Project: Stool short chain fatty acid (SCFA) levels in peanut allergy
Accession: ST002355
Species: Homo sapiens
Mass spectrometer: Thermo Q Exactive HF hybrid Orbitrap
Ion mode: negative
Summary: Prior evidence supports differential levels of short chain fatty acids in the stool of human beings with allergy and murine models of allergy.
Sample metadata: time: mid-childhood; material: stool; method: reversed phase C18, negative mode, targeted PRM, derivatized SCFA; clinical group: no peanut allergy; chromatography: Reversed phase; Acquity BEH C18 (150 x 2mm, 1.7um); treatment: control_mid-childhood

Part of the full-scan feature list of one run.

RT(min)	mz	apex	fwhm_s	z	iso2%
5.97	226.1102	5.1e3	21	-	-
5.98	387.0948	9.7e3	4	-	-
5.98	242.8747	6.0e3	8	-	-
5.98	226.8992	5.0e3	2	-	-
5.98	337.0790	1.4e4	3	-	-
5.98	417.9251	6.7e3	29	-	-
5.98	191.9306	6.5e3	4	-	-
5.98	168.9229	5.5e3	2	-	-
5.98	409.0768	5.4e3	2	-	-
5.98	391.8969	5.2e3	8	-	-
5.98	319.8887	4.8e3	3	-	-
5.98	226.8998	4.6e3	2	-	-
5.99	354.0691	1.2e4	3	-	-
5.99	327.0502	6.5e3	2	-	-
5.99	247.1377	5.8e3	2	-	-
5.99	250.9156	5.1e3	1	-	-
5.99	256.9205	5.0e3	3	-	-
5.99	168.9479	8.3e3	14	-	-
5.99	170.8700	7.9e3	29	-	-
5.99	197.0810	5.3e3	14	-	-
5.99	267.9236	4.7e3	7	-	-
5.99	208.9604	4.6e3	4	-	-
5.99	314.8738	4.6e3	3	-	-
6.00	186.8873	4.8e3	2	-	-
6.00	171.9402	5.1e3	2	-	-
6.00	159.8858	4.7e3	3	-	-
6.00	356.1211	1.6e4	3	-	-
6.00	365.8891	8.3e3	23	-	-
6.00	373.9051	4.7e3	2	-	-
6.00	312.9353	4.7e3	1	-	-
6.01	329.1021	9.4e3	3	-	-
6.01	351.9009	8.2e3	23	-	-
6.01	210.9365	8.0e3	21	-	-
6.01	204.9661	6.4e3	12	-	-
6.01	202.9177	6.2e3	15	-	-
6.01	181.9311	5.5e3	11	-	-
6.01	469.9129	5.2e3	4	-	-
6.01	213.0764	5.2e3	4	-	-
6.01	241.1079	5.1e3	3	-	-
6.01	197.8073	5.9e3	17	-	-
6.02	291.8745	7.0e3	65	-	-
6.02	180.8123	6.9e3	18	-	-
6.02	384.8937	5.2e3	7	-	-
6.02	192.8896	4.8e3	3	-	-
6.02	207.8776	4.8e3	15	-	-
6.03	160.9143	1.0e4	8	-	-
6.03	186.1128	5.8e3	3	-	-
6.03	424.8183	4.9e3	5	-	-
6.03	171.8311	5.4e3	9	-	-
6.03	191.9300	7.4e3	3	-	-
6.03	273.0980	6.8e3	17	-	-
6.03	385.9390	5.7e3	11	-	-
6.03	272.8898	5.1e3	5	-	-
6.03	237.9557	5.1e3	3	-	-
6.03	246.9237	4.8e3	2	-	-
6.04	155.8731	1.2e4	26	-	-
6.04	209.9184	7.4e3	16	-	-
6.04	236.9360	6.4e3	15	-	-
6.04	295.9052	6.1e3	16	-	-
6.04	433.8367	5.1e3	10	-	-
6.04	153.9322	5.1e3	15	-	-
6.04	367.9064	5.0e3	8	-	-
6.04	321.1013	9.3e3	2	-	-
6.04	157.8714	5.4e3	4	-	-
6.04	228.9937	5.3e3	4	-	-
6.05	312.8850	4.9e3	5	-	-
6.05	168.9230	5.1e3	4	-	-
6.05	306.9375	5.0e3	9	-	-
6.06	375.8437	5.4e3	6	-	-
6.06	199.0018	5.1e3	5	-	-
6.07	259.0135	6.1e3	34	-	-
6.07	239.9348	5.3e3	5	-	-
6.07	391.8968	5.3e3	3	-	-
6.07	286.9120	5.1e3	7	-	-
6.07	360.8577	4.8e3	3	-	-
6.07	225.0615	4.8e3	3	-	-
6.08	216.9367	1.7e4	240	-	-
6.08	180.9293	1.0e4	17	-	-
6.08	171.0191	5.7e3	5	-	-
6.08	322.8929	5.1e3	8	-	-
6.08	263.8893	5.1e3	14	-	-
6.08	194.9459	9.4e3	37	-	-
6.08	345.8642	6.0e3	43	-	-
6.08	288.9146	5.4e3	3	-	-
6.08	398.8865	5.3e3	6	-	-
6.08	327.8594	4.7e3	2	-	-
6.08	266.9100	6.8e3	20	-	-
6.08	191.9308	6.5e3	3	-	-
6.08	411.2014	5.8e3	1	-	-
6.08	168.8353	5.6e3	11	-	-
6.08	314.8738	4.6e3	2	-	-
6.09	174.9146	1.2e4	3	-	-
6.09	171.8311	5.9e3	2	-	-
6.09	424.8183	5.4e3	7	-	-
6.09	272.8897	5.0e3	9	-	-
6.09	323.9092	1.3e4	65	-	-
6.09	240.9938	9.8e3	3	-	-
6.09	267.9086	9.2e3	58	-	-
6.09	161.8931	6.1e3	16	-	-
6.09	189.8699	6.1e3	14	-	-
